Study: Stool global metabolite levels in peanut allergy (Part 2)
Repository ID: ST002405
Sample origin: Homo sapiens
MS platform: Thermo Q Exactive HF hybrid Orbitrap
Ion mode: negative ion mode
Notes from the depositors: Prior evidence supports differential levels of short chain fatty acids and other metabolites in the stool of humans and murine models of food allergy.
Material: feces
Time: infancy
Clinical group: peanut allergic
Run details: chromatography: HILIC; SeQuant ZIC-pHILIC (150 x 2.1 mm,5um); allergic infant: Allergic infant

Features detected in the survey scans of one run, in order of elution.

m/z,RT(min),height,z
163.0243,11.67,1.1e5,-
129.0379,11.67,7.6e4,-
76.9687,11.67,7.4e4,-
145.9811,11.67,6.3e4,-
198.0403,11.67,6.0e4,-
240.0512,11.70,3.5e5,-
327.0934,11.70,2.8e5,1
110.9635,11.70,2.5e5,-
458.1517,11.70,2.0e5,1
223.0280,11.70,1.9e5,-
111.0057,11.70,1.9e5,-
113.0236,11.70,1.9e5,-
423.0913,11.70,1.7e5,-
188.9619,11.70,1.7e5,-
314.0993,11.70,1.5e5,-
95.9793,11.70,1.2e5,-
146.4642,11.70,1.1e5,-
335.0740,11.70,9.4e4,-
201.0400,11.70,8.9e4,-
501.1458,11.70,8.6e4,-
159.0768,11.70,7.5e4,-
274.1041,11.70,7.5e4,-
87.0079,11.70,7.4e4,-
138.0190,11.70,7.2e4,-
288.0837,11.70,7.2e4,-
190.0352,11.70,6.3e4,-
276.1088,11.70,6.2e4,-
188.0672,11.70,6.0e4,-
152.0345,11.70,5.9e4,-
147.0423,11.73,2.4e5,-
462.0925,11.73,2.2e5,-
245.0123,11.73,1.8e5,-
280.0202,11.73,1.6e5,-
202.0027,11.73,1.5e5,-
352.0709,11.73,1.3e5,-
118.0502,11.73,1.3e5,-
282.9445,11.73,1.2e5,-
275.0882,11.73,1.2e5,-
256.0574,11.73,1.1e5,-
145.6275,11.73,1.1e5,-
488.1623,11.73,1.1e5,-
403.1829,11.73,9.7e4,-
390.0801,11.73,9.4e4,-
318.1304,11.73,8.3e4,-
319.0431,11.73,7.6e4,-
425.1061,11.73,6.1e4,-
286.0335,11.73,5.9e4,-
321.0941,11.73,5.9e4,-
344.1101,11.73,5.8e4,-
493.1012,11.73,5.7e4,-
173.0927,11.76,3.7e5,-
217.0350,11.76,3.3e5,-
130.0502,11.76,3.1e5,-
110.9630,11.76,2.8e5,-
241.0461,11.76,2.1e5,-
222.0436,11.76,1.3e5,-
225.0071,11.76,1.2e5,-
453.1012,11.76,9.6e4,-
305.0511,11.76,8.5e4,-
331.0458,11.76,7.9e4,-
452.1779,11.76,7.8e4,-
280.1038,11.76,7.8e4,-
368.0499,11.76,6.7e4,-
273.0729,11.76,6.6e4,-
451.0856,11.76,5.8e4,-
257.0777,11.78,2.9e5,-
293.0988,11.78,2.9e5,-
162.0402,11.78,2.7e5,-
111.0050,11.78,2.3e5,-
290.0704,11.78,1.7e5,-
249.0612,11.78,1.4e5,-
353.0480,11.78,1.3e5,-
257.1333,11.78,1.2e5,-
267.0111,11.78,1.1e5,-
76.9690,11.78,9.3e4,-
98.0238,11.78,8.3e4,-
366.1054,11.78,7.6e4,-
263.0882,11.78,6.9e4,-
250.0584,11.78,6.5e4,-
146.0241,11.78,6.2e4,-
138.0187,11.78,6.2e4,-
355.0546,11.82,2.1e5,-
174.0814,11.82,2.0e5,-
224.0674,11.82,2.0e5,-
157.1227,11.82,1.4e5,-
151.0393,11.82,1.3e5,-
182.0454,11.82,1.1e5,-
231.0619,11.82,1.0e5,-
379.0642,11.82,1.0e5,-
318.0938,11.82,8.3e4,-
348.1413,11.82,8.0e4,-
374.1570,11.82,8.0e4,-
365.0898,11.82,7.6e4,-
302.0993,11.82,6.8e4,-
229.0349,11.82,6.4e4,-
486.1469,11.82,6.2e4,-
159.0293,11.84,2.3e5,-
274.0569,11.84,1.3e5,-
143.1071,11.84,1.3e5,-
224.0230,11.84,1.0e5,-
390.1152,11.84,8.2e4,-
205.0711,11.84,8.1e4,-
134.9605,11.84,6.4e4,-
430.1578,11.84,5.7e4,-
260.0775,11.88,1.3e5,-
185.0563,11.88,9.7e4,-
260.0889,11.88,9.2e4,-
102.0363,11.88,8.5e4,-
266.0704,11.88,5.6e4,-
203.0669,11.90,3.4e5,-
181.0137,11.90,1.7e5,-
173.9997,11.90,1.6e5,-
114.0552,11.90,1.3e5,-
330.0944,11.90,1.3e5,-
125.0236,11.90,1.1e5,-
135.0291,11.90,7.5e4,-
355.0890,11.90,6.8e4,-
192.0510,11.90,6.1e4,-
103.0580,11.92,7.6e4,-
146.9962,11.95,2.6e5,-
160.0610,11.95,1.4e5,-
93.0336,11.95,1.2e5,-
269.0890,11.95,1.2e5,-
210.0405,11.95,9.8e4,-
178.0435,11.95,8.6e4,-
173.0449,11.97,9.4e4,-
103.0389,11.97,7.5e4,-
112.0395,11.97,6.9e4,-
204.0510,12.00,2.6e5,-
154.0114,12.00,2.0e5,-
193.0172,12.00,1.9e5,-
87.0077,12.00,1.7e5,-
266.0881,12.00,1.6e5,-
114.0552,12.00,1.6e5,-
143.0344,12.00,1.6e5,-
405.1511,12.00,1.5e5,1
371.1569,12.00,1.4e5,1
138.0190,12.00,1.2e5,-
91.0390,12.00,1.1e5,-
158.0452,12.00,1.0e5,-
116.0937,12.00,1.0e5,-
319.0783,12.00,8.9e4,-
85.0282,12.00,8.6e4,-
388.1725,12.00,7.4e4,-
134.9604,12.00,7.4e4,-
111.0192,12.00,6.4e4,-
174.0826,12.00,6.3e4,-
187.0715,12.00,6.1e4,-
308.0986,12.02,3.1e5,1
286.0027,12.02,2.7e5,1
218.0124,12.02,2.6e5,-
149.0334,12.02,2.3e5,-
225.0990,12.02,2.2e5,-
335.0792,12.02,1.9e5,1
474.1451,12.02,9.5e4,-
236.0775,12.02,8.0e4,-
299.1358,12.02,7.9e4,-
241.0928,12.02,7.5e4,-
212.0560,12.02,7.3e4,-
274.1048,12.02,6.8e4,-
526.2264,12.02,5.8e4,-
290.0994,12.05,3.5e5,-
142.0503,12.05,2.2e5,-
176.0560,12.05,2.1e5,-
132.0024,12.05,1.8e5,-
300.0835,12.05,1.7e5,-
132.0571,12.05,1.6e5,-
205.0350,12.05,1.1e5,-
303.0832,12.05,9.9e4,1
149.5375,12.05,9.2e4,-
95.9791,12.05,8.4e4,-
413.1303,12.05,6.9e4,-
253.1193,12.05,5.9e4,-
245.0776,12.05,5.6e4,-
234.0616,12.07,2.1e5,-
297.0980,12.07,1.4e5,1
215.0670,12.07,1.2e5,-
261.0733,12.07,1.1e5,-
209.0927,12.07,1.1e5,-
304.1149,12.07,1.1e5,-
96.9688,12.07,1.0e5,-
121.0287,12.07,1.0e5,-
243.0507,12.07,7.0e4,-
168.0296,12.10,2.2e5,-
157.1227,12.10,1.1e5,-
161.0085,12.10,1.1e5,-
277.0566,12.10,9.0e4,-
315.0390,12.10,8.5e4,-
224.0232,12.10,7.8e4,-
335.0619,12.10,7.4e4,-
163.0065,12.10,6.8e4,-
74.0350,12.10,6.0e4,-
104.0533,12.10,5.8e4,-
214.0482,12.13,3.3e5,-
246.0618,12.13,2.7e5,-
262.0565,12.13,1.0e5,-
261.0726,12.13,1.0e5,-
365.0894,12.13,6.7e4,-
452.1787,12.13,6.4e4,-
343.1244,12.15,3.0e5,1
